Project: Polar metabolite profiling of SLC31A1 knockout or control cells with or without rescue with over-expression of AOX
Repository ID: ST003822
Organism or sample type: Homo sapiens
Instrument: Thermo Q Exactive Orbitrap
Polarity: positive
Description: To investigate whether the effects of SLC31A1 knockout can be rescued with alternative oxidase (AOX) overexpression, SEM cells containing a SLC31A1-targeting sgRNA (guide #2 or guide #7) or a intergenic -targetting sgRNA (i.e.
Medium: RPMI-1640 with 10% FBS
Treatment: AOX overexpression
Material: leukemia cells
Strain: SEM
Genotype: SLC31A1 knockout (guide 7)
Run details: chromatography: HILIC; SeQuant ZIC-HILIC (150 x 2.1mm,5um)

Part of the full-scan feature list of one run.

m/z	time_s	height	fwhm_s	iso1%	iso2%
286.055	311	5.0e4	27	-	-
140.107	311	4.7e4	43	-	-
87.055	311	4.1e4	15	-	-
110.060	311	3.7e4	35	-	-
230.027	311	3.6e4	16	-	-
286.103	312	7.5e4	47	-	-
229.043	312	4.7e4	37	-	-
288.071	312	3.5e4	15	-	-
144.102	314	6.6e4	40	-	-
382.069	314	4.1e4	29	-	-
185.056	314	4.1e4	15	-	-
286.075	314	4.0e4	18	-	-
199.108	314	4.0e4	25	-	-
168.123	314	4.0e4	40	-	-
80.049	314	3.7e4	47	-	-
697.014	315	1.3e5	22	45	-
148.097	315	1.2e5	25	-	-
157.043	315	1.1e5	31	-	-
528.074	315	8.9e4	15	-	-
329.060	315	8.4e4	15	-	-
328.112	315	5.3e4	22	-	-
147.055	315	4.3e4	47	-	-
273.108	315	3.3e4	13	-	-
242.066	317	2.6e5	25	-	-
287.087	317	2.6e5	25	-	-
206.102	317	2.1e5	29	-	-
309.126	317	8.8e4	19	-	-
169.973	317	5.1e4	71	-	-
526.022	317	5.1e4	16	-	-
242.077	317	4.8e4	21	-	-
197.056	317	4.6e4	10	-	-
123.080	317	4.5e4	52	-	-
259.045	317	4.3e4	12	-	-
246.061	317	3.4e4	10	-	-
103.058	317	3.2e4	10	-	-
285.071	318	3.0e5	18	-	-
304.066	318	1.1e5	25	-	-
182.190	318	6.7e4	78	-	-
403.097	318	5.1e4	15	-	-
94.065	318	4.7e4	41	-	-
221.056	318	4.6e4	29	-	-
215.066	320	4.2e5	60	12	-
275.076	320	2.8e5	24	-	-
132.107	320	6.5e4	18	-	-
355.064	320	5.4e4	16	-	-
108.044	320	4.2e4	35	-	-
341.116	320	4.0e4	27	-	-
216.098	321	1.6e5	22	-	-
413.081	321	1.5e5	19	-	-
209.092	321	1.3e5	24	-	-
112.039	321	1.2e5	35	-	-
271.038	321	1.1e5	27	-	-
403.004	321	9.2e4	24	-	-
369.091	321	6.9e4	28	-	-
384.085	321	6.2e4	35	-	-
266.011	321	4.8e4	12	-	-
441.160	321	4.8e4	46	-	-
199.071	321	4.6e4	44	-	-
294.108	321	4.3e4	10	-	-
423.150	321	4.0e4	25	-	-
133.108	321	3.9e4	15	-	-
129.066	323	3.7e5	19	-	-
316.101	323	9.8e4	59	-	-
386.118	323	8.9e4	24	-	-
317.097	323	8.6e4	21	-	-
132.097	323	7.9e4	27	-	-
338.098	323	7.4e4	34	-	-
385.087	323	7.1e4	25	-	-
395.071	323	7.0e4	13	-	-
246.170	323	5.6e4	24	-	-
402.095	323	5.4e4	49	-	-
345.086	323	5.1e4	18	-	-
560.043	323	5.1e4	13	-	-
327.118	323	5.0e4	25	-	-
172.072	323	5.0e4	18	-	-
89.071	323	4.6e4	46	-	-
342.128	323	4.6e4	18	-	-
168.113	323	4.5e4	47	-	-
136.087	323	4.4e4	15	-	-
329.097	323	4.1e4	29	-	-
91.107	323	4.0e4	12	-	-
154.044	323	3.9e4	12	-	-
444.378	323	3.7e4	16	-	-
187.054	323	3.5e4	12	-	-
86.060	324	4.3e5	32	-	-
315.118	324	3.7e5	60	-	-
256.093	324	3.0e5	35	-	-
366.074	324	3.0e5	22	17	-
190.082	324	1.9e5	25	-	-
459.069	324	1.9e5	27	-	-
158.045	324	1.8e5	18	-	-
154.097	324	1.8e5	27	-	-
215.055	324	1.7e5	19	-	-
163.071	324	1.7e5	27	-	-
278.113	324	1.7e5	59	-	-
450.932	324	1.5e5	15	-	-
130.061	324	1.2e5	56	-	-
292.113	324	1.2e5	49	-	-
300.064	324	1.1e5	60	-	-
285.108	324	1.0e5	34	-	-
328.102	324	1.0e5	15	-	-
362.079	324	9.4e4	50	-	-
164.055	324	9.4e4	34	-	-
200.055	324	9.1e4	28	-	-
205.090	324	8.6e4	38	-	-
288.107	324	8.1e4	38	-	-
182.067	324	7.5e4	16	-	-
197.045	324	5.5e4	38	-	-
629.992	324	5.4e4	21	-	-
192.066	324	5.2e4	18	-	-
384.103	324	4.6e4	37	-	-
305.134	324	4.5e4	10	-	-
196.080	324	4.4e4	56	-	-
339.129	324	4.3e4	16	-	-
441.058	324	4.3e4	15	-	-
306.081	324	3.8e4	12	-	-
193.134	324	3.5e4	41	-	-
158.118	326	3.4e5	47	-	-
127.061	326	2.8e5	18	-	-
296.123	326	1.4e5	31	-	-
314.134	326	1.4e5	77	-	-
205.118	326	1.3e5	25	-	-
323.086	326	8.1e4	40	-	-
217.071	326	7.2e4	59	-	-
356.107	326	6.8e4	29	-	-
187.180	326	6.2e4	31	-	-
156.085	326	6.1e4	21	-	-
679.003	326	5.8e4	47	-	-
198.076	326	5.5e4	60	-	-
357.092	326	4.8e4	31	-	-
358.367	326	4.7e4	22	-	-
187.079	326	4.5e4	28	-	-
351.081	326	3.7e4	16	-	-
361.123	327	3.0e5	40	16	-
217.118	327	2.2e5	29	-	-
245.113	327	7.7e4	32	-	-
227.184	327	6.9e4	65	-	-
156.029	327	4.7e4	21	-	-
178.098	327	4.0e4	15	-	-
203.055	329	2.9e5	50	-	-
114.066	329	1.5e5	18	-	-
167.095	329	7.3e4	32	-	-
296.097	329	6.6e4	46	-	-
110.060	329	5.8e4	71	-	-
185.045	329	5.7e4	62	-	-
170.045	329	5.6e4	59	-	-
250.988	329	4.9e4	15	-	-
274.274	329	4.8e4	35	-	-
162.103	329	4.4e4	12	-	-
166.092	329	3.8e4	9	-	-
140.034	329	3.5e4	13	-	-
187.071	330	1.5e5	47	-	-
174.057	330	1.3e5	27	-	-
130.086	330	1.1e5	25	-	-
274.092	330	8.8e4	29	-	-
117.085	330	8.5e4	16	-	-
387.102	330	5.4e4	28	-	-
103.039	330	5.1e4	110	-	-
150.027	330	5.0e4	89	-	-
214.180	330	4.9e4	16	-	-
392.118	330	4.6e4	56	-	-
417.019	330	4.5e4	15	-	-
255.097	330	4.4e4	28	-	-
136.112	330	4.3e4	9	-	-
112.051	330	3.7e4	13	-	-
106.086	332	1.0e5	21	-	-
663.451	332	6.0e4	80	-	-
157.050	332	5.7e4	66	-	-
368.107	332	5.6e4	52	-	-
277.091	332	5.4e4	34	-	-
335.015	332	5.1e4	10	-	-
145.061	332	5.1e4	31	-	-
286.091	333	1.3e5	37	-	-
312.119	333	8.5e4	71	-	-
227.212	333	5.0e4	28	-	-
380.166	333	4.6e4	19	-	-
303.082	333	4.4e4	7	-	-
227.055	333	3.8e4	15	-	-
127.073	334	8.0e4	22	-	-
331.002	334	4.1e4	10	-	-
207.124	334	3.6e4	13	-	-
118.082	336	1.2e5	12	-	-
289.072	336	7.3e4	34	-	-
185.100	336	5.9e4	46	-	-
167.034	336	4.8e4	50	-	-
214.119	336	4.7e4	47	-	-
237.170	336	4.3e4	10	-	-
335.106	336	3.3e4	16	-	-
162.076	337	2.0e5	50	-	-
136.022	337	7.7e4	112	-	-
364.988	339	1.8e5	37	-	-
306.098	339	1.5e5	24	-	-
212.055	339	8.2e4	80	-	-
132.107	339	8.0e4	31	-	-
180.146	339	7.5e4	47	-	-
313.143	339	6.8e4	200	-	-
173.056	340	4.2e5	34	-	-
176.139	340	2.0e5	26	-	-
173.128	340	1.1e5	46	-	-
185.084	340	6.5e4	52	-	-
